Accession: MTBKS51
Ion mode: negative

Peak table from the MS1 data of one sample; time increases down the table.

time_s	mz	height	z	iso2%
639	187.854	1.4e1	-	-
639	170.838	1.0e1	-	-
639	134.895	2.4e1	-	-
639	197.812	9.1e0	-	-
641	172.866	1.5e1	-	-
641	206.973	1.4e1	-	-
641	146.945	1.0e1	-	-
641	117.930	3.5e1	-	-
641	125.928	2.4e1	-	-
641	141.868	9.1e0	-	-
642	103.919	1.2e1	-	-
642	179.841	5.1e0	-	-
642	447.244	3.0e0	-	-
642	117.925	2.4e1	-	-
643	127.871	1.9e1	-	-
643	186.892	4.2e0	-	-
644	262.862	1.0e1	-	-
644	159.870	1.3e1	-	-
645	173.877	2.3e1	-	-
645	146.942	2.0e1	-	-
645	145.932	1.5e1	-	-
645	249.144	5.1e0	-	-
645	217.864	1.3e1	-	-
645	112.987	8.1e0	-	-
645	161.848	3.0e0	-	-
645	289.777	3.0e0	-	-
646	155.870	6.1e0	-	-
646	405.271	2.3e1	-	-
646	293.197	6.1e0	-	-
647	339.209	1.1e1	-	-
647	265.155	1.6e1	-	-
647	172.831	6.5e0	-	-
648	125.873	2.8e1	-	-
648	160.840	1.6e1	-	-
648	200.856	1.0e1	-	-
649	134.898	2.9e1	-	-
649	125.925	1.8e1	-	-
649	114.934	1.9e1	-	-
649	143.867	6.1e0	-	-
650	173.870	2.0e1	-	-
650	162.843	1.2e1	-	-
650	103.920	1.3e1	-	-
650	128.877	3.0e0	-	-
651	163.860	9.1e0	-	-
651	183.018	9.6e0	-	-
652	101.938	1.2e1	-	-
652	178.981	8.1e0	-	-
654	197.813	8.1e0	-	-
654	162.840	1.4e1	-	-
654	162.988	1.4e1	-	-
654	200.857	1.3e1	-	-
655	339.199	1.1e1	-	-
655	145.928	1.3e1	-	-
655	170.834	1.0e1	-	-
655	297.151	8.1e0	-	-
655	182.902	4.1e0	-	-
656	127.873	2.1e1	-	-
657	188.854	1.1e1	-	-
657	159.871	8.1e0	-	-
657	122.895	8.1e0	-	-
657	206.823	5.1e0	-	-
657	128.930	4.1e0	-	-
657	136.892	1.4e1	-	-
657	118.931	1.1e1	-	-
657	135.896	9.7e0	-	-
657	119.912	4.1e0	-	-
658	265.151	1.5e1	-	-
658	134.990	1.2e1	-	-
658	123.904	7.6e0	-	-
658	457.800	3.0e0	-	-
658	137.010	3.2e1	-	-
659	208.829	5.1e0	-	-
659	127.869	1.8e1	-	-
659	161.860	9.1e0	-	-
659	184.865	6.1e0	-	-
660	158.934	6.1e0	-	-
660	102.951	2.8e1	-	-
661	405.277	1.9e1	-	-
661	118.995	9.1e0	-	-
661	134.895	2.6e1	-	-
661	144.921	1.8e1	-	-
661	114.936	1.8e1	-	-
661	112.987	1.4e1	-	-
662	300.872	4.1e0	-	-
662	405.269	2.6e1	-	-
663	262.853	9.1e0	-	-
663	119.914	5.1e0	-	-
663	125.927	2.4e1	-	-
663	172.865	1.5e1	-	-
663	195.819	1.2e1	-	-
664	168.838	1.0e1	-	-
664	137.894	3.0e0	-	-
665	100.931	4.0e1	-	-
665	173.869	1.5e1	-	-
665	159.861	1.1e1	-	-
665	136.898	1.1e1	-	-
665	122.896	7.1e0	-	-
665	184.865	6.1e0	-	-
665	143.866	6.1e0	-	-
665	142.940	6.1e0	-	-
